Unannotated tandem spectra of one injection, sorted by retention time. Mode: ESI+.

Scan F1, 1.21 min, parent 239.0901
85.1012: 1705
110.1063: 942
132.0567: 458
198.8043: 458
239.0886: 10000

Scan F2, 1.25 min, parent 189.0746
143.1072: 5805
144.0817: 5564
146.0597: 10000
147.0620: 3226
164.9429: 4192
166.9841: 8226

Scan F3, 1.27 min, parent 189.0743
113.9645: 1976
144.0782: 1134
146.0567: 3809
147.0547: 1919
170.9728: 1221
189.0744: 10000

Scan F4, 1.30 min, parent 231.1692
86.0893: 1581
99.0403: 1689
137.1280: 1853
175.1150: 1417
184.1163: 2262
215.0894: 981
231.1726: 10000

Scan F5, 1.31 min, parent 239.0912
85.1006: 2869
121.0799: 2194
151.1115: 2363
163.0733: 3333
175.1049: 2405
180.1839: 2786
237.1203: 2363
239.0902: 10000

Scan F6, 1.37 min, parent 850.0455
287.9964: 609
299.9298: 483
317.9510: 646
349.9768: 415
429.9587: 451
523.9551: 478
563.9703: 656
655.9904: 625
675.9834: 1497
676.9836: 425
808.0040: 10000
808.9979: 1711
809.0644: 530
850.0574: 5327

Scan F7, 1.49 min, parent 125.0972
84.9573: 2075
125.0982: 10000

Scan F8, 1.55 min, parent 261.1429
132.0996: 2137
133.0327: 1037
133.1080: 1260
143.1100: 702
170.1200: 1116
207.0993: 845
207.1344: 1707
228.1614: 1085
242.1400: 781
244.1329: 798
245.1019: 781
245.1203: 542
245.1587: 765
261.1409: 10000

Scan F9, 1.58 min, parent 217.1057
95.0849: 2620
148.9349: 1837
193.9900: 2469
199.0903: 2319
217.1037: 10000

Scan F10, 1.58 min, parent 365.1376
158.0856: 1692
208.1807: 1061
231.1692: 1566
233.1622: 1541
247.0464: 1187
317.7260: 379
319.0198: 657
319.1600: 1161
325.1328: 1237
325.1685: 985
325.2043: 833
345.1853: 1161
363.0475: 1616
365.1402: 10000

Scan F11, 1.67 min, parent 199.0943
102.0288: 6001
133.9688: 6704
153.0505: 6943
156.0752: 5767
156.9872: 2825
174.0009: 2588
176.9737: 4941
182.0837: 10000

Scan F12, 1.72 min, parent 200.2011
88.1094: 425
127.0717: 1702
130.0841: 1888
136.1225: 1170
155.0766: 1437
155.1048: 1277
164.1151: 2207
178.0258: 1622
181.1641: 2181
200.2043: 10000

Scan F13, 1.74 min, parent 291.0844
123.0442: 9087
127.0393: 2421
130.0900: 3228
139.0382: 2598
140.0428: 1930
157.0824: 2421
161.0585: 1825
165.0444: 2000
176.0644: 3018
179.0312: 2140
185.2363: 2000
227.2035: 2842
284.9209: 2316
291.0830: 10000

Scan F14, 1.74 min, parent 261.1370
115.0789: 8373
142.0793: 6163
157.0684: 7095
172.0979: 5234
181.0575: 9539
183.1009: 5817
183.1334: 6630
203.1836: 4651
207.0966: 3373
207.1349: 5583
242.2095: 10000
243.0926: 3722
244.1230: 6047

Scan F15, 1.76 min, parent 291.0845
123.0444: 2192
139.0402: 10000
153.0600: 2252
163.0414: 2732
165.0539: 3813
167.0720: 1532
179.0754: 1952
182.0481: 1442
187.1149: 1261
245.9794: 1802
249.0795: 1231
272.1581: 1592
273.0825: 1261
273.1855: 1862

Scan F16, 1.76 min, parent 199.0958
99.0449: 1055
110.0733: 3770
158.9608: 2211
176.9711: 1909
182.0431: 2261
183.0966: 754
199.0930: 10000

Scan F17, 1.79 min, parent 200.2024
85.0661: 1486
97.0652: 1677
99.0461: 2039
130.0528: 1996
158.9649: 1486
163.0730: 892
176.9407: 1168
176.9752: 1698
181.0836: 1508
181.1256: 955
183.1004: 1996
188.9704: 552
200.1986: 10000

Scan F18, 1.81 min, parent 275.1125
112.0746: 1080
157.0912: 1025
165.0827: 824
181.0973: 1227
183.1768: 861
197.1182: 1501
211.9765: 714
229.9875: 1831
230.1435: 879
239.2391: 623
257.1523: 824
275.1107: 10000

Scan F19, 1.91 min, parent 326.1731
114.0956: 1859
124.0892: 2161
207.1108: 1508
254.1304: 1533
263.0927: 1683
266.2491: 2462
267.2664: 3066
280.1671: 5278
282.1940: 1633
283.2617: 1859
303.0250: 1407
307.1236: 1783
324.1719: 1985
326.1709: 10000

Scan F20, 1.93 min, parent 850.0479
281.1334: 366
288.0026: 521
299.9210: 850
319.9275: 493
379.0354: 338
431.9440: 662
449.9584: 357
451.9612: 516
543.9740: 488
655.9788: 366
675.9775: 1943
808.0002: 10000
809.0143: 1582
850.0513: 3245

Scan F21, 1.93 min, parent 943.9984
451.0423: 6533
486.9597: 10000
500.9240: 6401
527.0191: 7866
565.0585: 3467
597.2379: 5200
598.1535: 5732
604.0811: 7998
619.1666: 7466
647.1806: 9868
755.2126: 7598
913.1400: 8267
941.6877: 3733
941.9990: 5332

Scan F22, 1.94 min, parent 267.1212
129.0873: 2307
164.0706: 2693
170.0238: 1384
177.1130: 2039
205.1267: 1962
209.2279: 1808
213.1314: 1384
226.9546: 1923
234.9849: 3154
250.1482: 2269
257.0586: 2423
261.0659: 2423
265.1551: 2384
267.1173: 10000

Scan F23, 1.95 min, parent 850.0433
256.9679: 652
328.9653: 652
337.9318: 497
359.9459: 503
411.9413: 671
543.9594: 581
544.9655: 521
563.9659: 652
583.9903: 623
656.9766: 557
675.9766: 2222
808.0033: 10000
809.0175: 1989
850.0486: 5864

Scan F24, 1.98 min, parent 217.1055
117.0552: 1509
155.1154: 2012
163.1514: 799
165.0953: 1243
181.0823: 3076
183.1026: 10000
198.0199: 2130
217.1050: 8433

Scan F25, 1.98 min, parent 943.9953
143.1083: 677
283.1526: 513
291.0918: 431
313.0608: 400
332.1767: 390
447.0886: 431
467.1936: 461
491.1330: 441
493.4828: 544
507.9137: 574
672.2055: 636
676.3055: 472
853.1075: 472
943.9984: 10000

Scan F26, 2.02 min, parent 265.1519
93.0367: 8118
95.0528: 7060
104.0532: 7884
111.0768: 7177
119.0851: 10000
120.0826: 6236
165.0965: 6821
179.1700: 5412
181.0795: 5883
184.1009: 5175
248.1376: 5412
257.0093: 6002
259.1300: 5412

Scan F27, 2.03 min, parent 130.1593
113.0568: 1294
130.1585: 10000

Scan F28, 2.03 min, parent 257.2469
106.0338: 7451
129.0891: 6470
133.0187: 6860
137.0619: 6963
153.1278: 5000
156.1355: 4707
165.0900: 10000
177.1402: 5884
191.1393: 5688
196.9947: 4707
207.0644: 4509
228.0932: 5293
233.0032: 4902
239.1299: 4314

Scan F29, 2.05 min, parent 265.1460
131.0625: 5395
133.1037: 6743
135.0809: 7304
138.9767: 5508
157.1033: 4834
159.0754: 6517
171.1134: 5169
173.1293: 4721
174.0901: 5395
189.1289: 10000
201.1309: 4270
213.0059: 4270
218.1409: 4495
229.1194: 4608

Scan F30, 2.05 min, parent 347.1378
124.0485: 1475
153.0526: 2362
169.0523: 1030
181.0568: 1315
185.0799: 10000
208.0944: 941
237.0894: 1030
248.1137: 1296
251.1069: 1190
270.1212: 941
293.1169: 1403
293.1736: 1136
328.2009: 1136
329.1967: 1066

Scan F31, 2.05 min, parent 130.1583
130.0838: 3154
130.1218: 1835
130.1596: 10000

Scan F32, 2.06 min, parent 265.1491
97.0256: 642
120.0799: 1987
133.0861: 642
161.0941: 1000
179.0694: 692
201.1381: 864
203.1131: 679
205.0856: 815
205.1162: 728
221.0827: 988
247.1317: 2161
249.1178: 876
263.1375: 679
265.1489: 10000

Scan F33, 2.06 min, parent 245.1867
86.0984: 1855
132.0267: 2798
139.0425: 2327
191.1065: 2050
200.1258: 1440
209.0836: 1552
215.1369: 997
245.1888: 10000

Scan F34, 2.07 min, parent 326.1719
99.0802: 1134
131.0828: 1015
163.0755: 1194
181.0832: 776
207.2009: 717
239.1553: 1000
252.1498: 970
266.1579: 1015
267.1207: 761
280.1663: 5059
285.2679: 701
303.1823: 1015
311.1902: 970
326.1694: 10000

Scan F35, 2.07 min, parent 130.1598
118.9240: 1169
130.1594: 10000

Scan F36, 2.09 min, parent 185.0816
108.0858: 1108
123.1146: 1033
153.0564: 1890
154.0567: 907
163.0068: 453
169.0881: 1814
170.0552: 856
185.0827: 10000

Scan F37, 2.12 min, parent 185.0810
125.0601: 1779
127.1132: 845
137.0581: 828
141.9568: 493
153.0571: 1461
156.0740: 334
157.0815: 634
162.0036: 1039
166.0953: 968
167.0727: 898
170.0524: 898
185.0823: 10000

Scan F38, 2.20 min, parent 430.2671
133.0607: 1146
157.1263: 1982
185.1259: 6587
186.1247: 1322
199.1462: 1718
228.1219: 1542
245.1926: 1146
246.1451: 10000
253.1954: 1608
257.1145: 1763
276.1230: 1498
298.2147: 5376
299.2147: 1388
328.0108: 1829

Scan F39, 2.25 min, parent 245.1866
86.0966: 4167
141.0243: 521
149.0957: 531
150.0759: 511
172.1087: 621
181.1238: 511
184.1064: 561
186.1775: 491
197.1204: 531
209.1108: 521
211.1321: 2615
212.1028: 712
227.1306: 1132
245.1830: 10000

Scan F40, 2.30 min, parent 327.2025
85.0984: 1975
89.0620: 2676
95.0868: 3599
133.0831: 10000
161.0589: 1975
177.1103: 3152
221.1527: 2007
239.1497: 2898
275.1700: 2070
283.1837: 3982
286.2877: 2134
309.1240: 2389
325.1658: 4268
325.2798: 3057

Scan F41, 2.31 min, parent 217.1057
98.0671: 1464
99.0394: 2303
157.0646: 2168
171.0632: 1517
199.0956: 1517
199.9920: 922
217.1045: 10000

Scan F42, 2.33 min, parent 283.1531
105.0728: 705
145.1004: 1046
167.1064: 1222
191.1750: 952
194.1472: 799
225.1108: 999
243.2253: 764
244.2238: 776
246.2254: 964
249.1631: 858
265.1436: 2220
266.1514: 917
281.1352: 1270
283.1508: 10000

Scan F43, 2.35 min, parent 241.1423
99.0423: 1421
103.0755: 1556
132.0891: 1235
163.1162: 1709
179.0672: 947
194.0450: 947
197.1259: 1591
199.1018: 1185
200.2018: 914
205.1900: 947
223.1385: 1421
225.1278: 1421
225.1565: 1539
241.1406: 10000

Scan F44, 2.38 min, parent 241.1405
97.0673: 2312
125.1004: 2913
132.1054: 1682
143.1032: 1921
155.1110: 1862
161.1341: 1952
167.0685: 1652
167.1040: 2793
176.1092: 2312
179.0642: 1771
179.1080: 1921
183.1070: 2493
225.1506: 2283
241.1375: 10000

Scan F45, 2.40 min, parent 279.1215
99.0423: 1085
110.0742: 1432
149.0955: 2451
191.0689: 889
197.1110: 1345
221.1211: 825
227.1163: 1345
244.1682: 2256
262.0645: 1388
277.0005: 933
277.0728: 1128
277.0952: 1063
277.2062: 955
279.1209: 10000

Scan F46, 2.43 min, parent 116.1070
88.0774: 2167
116.1058: 10000

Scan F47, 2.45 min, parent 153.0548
125.0594: 2238
153.0521: 10000

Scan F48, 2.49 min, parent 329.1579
107.0491: 8247
108.0536: 2483
137.0778: 2384
149.0950: 10000
175.0419: 6489
185.1001: 2715
190.0193: 2549
199.1489: 2583
203.0744: 3079
215.1111: 2915
249.1178: 2384
275.1365: 3608
327.0855: 7153
329.1546: 7515

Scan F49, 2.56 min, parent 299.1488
149.0566: 8853
157.0672: 3171
189.9990: 3127
191.1089: 2908
203.0666: 3479
215.1037: 4097
227.1513: 3613
233.1157: 3391
239.1331: 4714
245.1148: 3127
246.1224: 4539
257.2479: 2952
297.1613: 10000
299.1445: 7007

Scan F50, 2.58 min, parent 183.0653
93.9235: 232
95.0506: 811
97.9696: 1365
97.9891: 669
123.0476: 798
140.0473: 991
141.9583: 1583
155.0653: 1158
156.0713: 656
159.9684: 2008
165.0945: 914
170.0538: 939
183.0673: 10000

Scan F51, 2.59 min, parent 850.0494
245.9339: 469
256.9681: 710
319.9365: 649
431.9485: 649
451.9532: 442
499.2078: 627
503.9794: 486
563.9746: 1447
605.2214: 573
606.2380: 649
675.9675: 1348
807.9996: 10000
809.0117: 1681
850.0541: 3604

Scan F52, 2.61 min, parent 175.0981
111.0797: 3622
145.0019: 2377
157.0876: 10000

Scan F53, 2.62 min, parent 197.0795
120.0801: 1094
140.0509: 1172
172.9756: 898
179.1103: 1191
181.0896: 1270
197.0800: 10000

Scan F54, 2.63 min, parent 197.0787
120.0872: 2480
137.0713: 712
140.0493: 1399
151.0344: 1715
175.8493: 475
179.1068: 2058
181.1189: 1531
197.0801: 10000

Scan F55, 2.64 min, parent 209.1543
96.0917: 1940
99.0403: 2241
107.0854: 2776
127.0753: 1873
145.0675: 2642
149.0953: 1772
153.0911: 3979
162.0110: 2074
162.0974: 3176
166.9641: 2040
169.0803: 1472
175.0751: 2441
191.1390: 1538
209.1559: 10000

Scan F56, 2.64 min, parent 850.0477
236.9579: 597
245.9391: 578
248.9177: 999
299.9297: 656
319.9364: 610
337.9447: 616
431.9525: 1240
543.9570: 1161
605.2318: 662
636.9907: 584
675.9849: 584
808.0054: 10000
808.9981: 1454
810.0177: 727

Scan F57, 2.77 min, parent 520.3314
89.0601: 1438
133.0861: 3086
177.1108: 2205
219.1031: 2715
220.0552: 1926
225.0484: 2089
281.1045: 1600
337.0992: 2321
367.1193: 1508
443.1709: 3457
480.4750: 1438
503.3092: 7817
504.3099: 6587
520.3380: 10000

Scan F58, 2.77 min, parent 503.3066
89.0567: 2329
133.0820: 2397
171.1196: 3904
177.1108: 7397
181.0475: 3047
182.0500: 2739
195.1710: 2500
234.1349: 2637
266.1618: 2705
267.1660: 2261
283.1762: 2363
311.2076: 2295
321.1637: 2432
503.3112: 10000

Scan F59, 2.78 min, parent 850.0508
257.9606: 452
281.1100: 446
297.9356: 452
359.9448: 551
431.9387: 536
451.9446: 499
543.9683: 919
563.9739: 583
564.9724: 536
655.9673: 436
675.9787: 1444
808.0006: 10000
808.9990: 1508
850.0556: 4443

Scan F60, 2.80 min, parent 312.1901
103.0757: 1896
120.0850: 2109
141.0490: 1777
151.0412: 2417
167.0710: 2275
183.1016: 1967
189.1216: 2417
221.1604: 3105
275.2062: 1588
293.1235: 1659
293.1470: 2037
293.2118: 1682
295.0859: 2654
312.1941: 10000

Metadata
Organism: Homo sapiens
Mass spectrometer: maXis
Preparation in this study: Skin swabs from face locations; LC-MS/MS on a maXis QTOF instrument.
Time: day 14, 24 hours after use
Treatment: Colgate facial cleanser
Material: facial skin swab
Data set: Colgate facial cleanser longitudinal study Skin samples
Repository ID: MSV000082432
